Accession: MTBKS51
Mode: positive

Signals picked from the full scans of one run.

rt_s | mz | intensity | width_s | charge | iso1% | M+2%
905 | 589.538 | 5.6e1 | 13 | - | - | -
905 | 616.447 | 5.4e1 | 15 | - | - | -
905 | 603.552 | 5.1e1 | 3 | - | - | -
905 | 1240.483 | 4.4e1 | 6 | - | - | -
905 | 357.253 | 4.1e1 | 15 | - | - | -
905 | 291.252 | 4.1e1 | 7 | - | - | -
905 | 644.249 | 4.0e1 | 8 | - | - | -
905 | 527.529 | 3.8e1 | 7 | - | - | -
905 | 631.591 | 3.6e1 | 5 | - | - | -
905 | 614.485 | 1.3e2 | 6 | - | - | -
905 | 643.232 | 8.2e1 | 5 | 1 | 49 | -
905 | 745.462 | 8.0e1 | 4 | - | - | -
905 | 511.498 | 8.0e1 | 3 | - | - | -
905 | 573.492 | 6.5e1 | 6 | - | - | -
905 | 411.358 | 6.3e1 | 6 | - | - | -
905 | 662.640 | 5.5e1 | 8 | - | - | -
905 | 669.244 | 5.2e1 | 4 | - | - | -
905 | 504.231 | 5.0e1 | 5 | 2 | 75 | -
905 | 597.472 | 4.8e1 | 6 | - | - | -
905 | 409.697 | 4.2e1 | 9 | - | - | -
905 | 472.480 | 4.2e1 | 5 | - | - | -
906 | 454.428 | 1.5e2 | 5 | - | - | -
906 | 1241.496 | 1.3e2 | 8 | 1 | 68 | 33
906 | 456.447 | 1.1e2 | 25 | - | - | -
906 | 493.446 | 1.0e2 | 14 | - | - | -
906 | 677.172 | 8.5e1 | 10 | - | - | -
906 | 771.464 | 7.1e1 | 11 | - | - | -
906 | 656.592 | 5.3e1 | 7 | - | - | -
906 | 449.376 | 5.2e1 | 13 | - | - | -
906 | 991.532 | 5.0e1 | 4 | - | - | -
906 | 669.233 | 5.0e1 | 6 | - | - | -
906 | 674.641 | 4.6e1 | 6 | - | - | -
906 | 795.483 | 4.5e1 | 3 | - | - | -
906 | 410.197 | 4.2e1 | 10 | - | - | -
906 | 664.656 | 4.1e1 | 5 | - | - | -
906 | 676.171 | 3.5e1 | 8 | - | - | -
906 | 594.576 | 1.2e2 | 19 | - | - | -
906 | 643.239 | 8.2e1 | 10 | 1 | 49 | -
906 | 545.478 | 6.3e1 | 4 | - | - | -
906 | 591.559 | 6.3e1 | 3 | - | - | -
906 | 141.962 | 5.8e1 | 5 | - | - | -
906 | 841.530 | 5.0e1 | 14 | - | - | -
906 | 165.990 | 5.0e1 | 14 | - | - | -
906 | 433.342 | 4.6e1 | 6 | - | - | -
906 | 459.350 | 4.4e1 | 4 | - | - | -
906 | 633.594 | 4.3e1 | 7 | - | - | -
907 | 484.378 | 1.4e2 | 44 | - | - | -
907 | 745.471 | 1.1e2 | 7 | - | - | -
907 | 583.425 | 1.1e2 | 8 | - | - | -
907 | 746.507 | 9.8e1 | 4 | - | - | -
907 | 588.538 | 9.4e1 | 8 | - | - | -
907 | 743.455 | 8.9e1 | 6 | - | - | -
907 | 455.427 | 7.3e1 | 10 | - | - | -
907 | 526.525 | 7.2e1 | 15 | - | - | -
907 | 422.366 | 6.8e1 | 11 | - | - | -
907 | 637.251 | 6.5e1 | 9 | - | - | -
907 | 593.559 | 6.4e1 | 4 | - | - | -
907 | 474.395 | 5.9e1 | 22 | - | - | -
907 | 663.398 | 4.5e1 | 7 | - | - | -
907 | 773.501 | 4.4e1 | 6 | - | - | -
907 | 583.587 | 4.3e1 | 11 | - | - | -
907 | 494.798 | 4.3e1 | 8 | - | - | -
907 | 541.544 | 4.3e1 | 6 | - | - | -
907 | 670.597 | 3.9e1 | 5 | - | - | -
907 | 636.235 | 3.8e1 | 9 | - | - | -
907 | 688.506 | 3.7e1 | 8 | - | - | -
907 | 671.251 | 3.7e1 | 6 | - | - | -
907 | 526.423 | 1.1e2 | 18 | - | - | -
907 | 702.516 | 8.6e1 | 21 | 1 | 52 | -
907 | 512.406 | 8.4e1 | 22 | - | - | -
907 | 409.194 | 6.6e1 | 16 | - | - | -
907 | 770.441 | 6.5e1 | 8 | - | - | -
907 | 810.504 | 6.1e1 | 8 | 1 | 50 | -
907 | 628.563 | 5.5e1 | 4 | - | - | -
907 | 427.389 | 4.7e1 | 6 | - | - | -
907 | 658.617 | 4.7e1 | 4 | - | - | -
907 | 676.653 | 4.3e1 | 14 | - | - | -
907 | 635.233 | 4.2e1 | 7 | - | - | -
908 | 481.447 | 1.2e2 | 9 | - | - | -
908 | 502.423 | 1.0e2 | 14 | - | - | -
908 | 284.910 | 9.2e1 | 26 | - | - | -
908 | 519.456 | 8.7e1 | 5 | - | - | -
908 | 445.328 | 6.3e1 | 6 | - | - | -
908 | 672.623 | 5.1e1 | 10 | - | - | -
908 | 394.342 | 4.8e1 | 9 | - | - | -
908 | 453.775 | 4.4e1 | 3 | - | - | -
908 | 606.577 | 1.3e2 | 8 | - | - | -
908 | 580.557 | 1.2e2 | 10 | - | - | -
908 | 554.548 | 1.1e2 | 12 | - | - | -
908 | 440.348 | 9.3e1 | 3 | - | - | -
908 | 567.549 | 7.3e1 | 13 | - | - | -
908 | 422.372 | 5.8e1 | 4 | - | - | -
909 | 531.449 | 8.0e1 | 4 | - | - | -
909 | 644.463 | 3.8e1 | 5 | - | - | -
909 | 592.563 | 1.3e2 | 24 | - | - | -
909 | 622.605 | 1.2e2 | 5 | - | - | -
909 | 582.572 | 9.5e1 | 9 | - | - | -
909 | 621.589 | 9.0e1 | 5 | - | - | -
909 | 454.360 | 7.8e1 | 19 | - | - | -
909 | 780.504 | 7.7e1 | 10 | - | - | -
